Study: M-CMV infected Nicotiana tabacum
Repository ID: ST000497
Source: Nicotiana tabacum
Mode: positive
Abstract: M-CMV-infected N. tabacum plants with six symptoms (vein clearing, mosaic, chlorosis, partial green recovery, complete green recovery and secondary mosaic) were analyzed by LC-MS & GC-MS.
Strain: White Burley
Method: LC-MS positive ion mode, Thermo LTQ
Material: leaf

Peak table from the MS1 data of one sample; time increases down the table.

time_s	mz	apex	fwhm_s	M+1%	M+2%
333	912.2	3.6e4	4	-	-
333	887.6	2.8e4	6	-	-
333	872.7	2.0e4	4	-	-
333	599.5	1.7e4	6	-	-
333	921.1	1.7e4	4	-	-
333	842.7	1.7e4	9	-	-
333	414.4	1.6e4	2	-	-
333	892.2	1.6e4	3	-	-
333	915.9	1.6e4	3	-	-
333	924.4	1.4e4	4	-	-
333	288.3	2.4e4	4	-	-
333	347.2	1.9e4	4	-	-
333	352.4	1.5e4	3	-	-
333	668.5	1.4e4	3	-	-
334	419.7	1.4e4	8	-	-
334	95.5	7.4e4	7	-	-
334	370.4	3.4e4	3	-	-
334	648.4	1.8e4	5	-	-
334	840.8	1.8e4	4	-	-
334	895.0	1.4e4	5	-	-
334	697.7	3.2e4	3	-	-
334	258.3	2.0e4	3	-	-
334	999.1	1.4e4	7	-	-
335	320.2	6.0e4	2	-	-
335	325.5	4.2e4	2	-	-
335	973.7	2.4e4	4	61	-
335	889.4	1.4e4	7	-	-
335	760.5	3.8e4	5	58	-
335	854.9	2.9e4	3	-	-
335	934.8	1.8e4	11	-	-
335	945.6	1.6e4	3	-	-
335	797.7	1.6e4	7	-	-
336	758.3	6.3e4	4	76	-
336	801.8	2.4e4	12	-	-
336	843.6	2.1e4	4	-	-
336	299.4	1.9e4	4	-	-
336	866.9	1.9e4	3	-	-
336	955.6	1.8e4	7	-	-
336	890.5	1.8e4	4	74	-
336	795.8	1.7e4	6	-	-
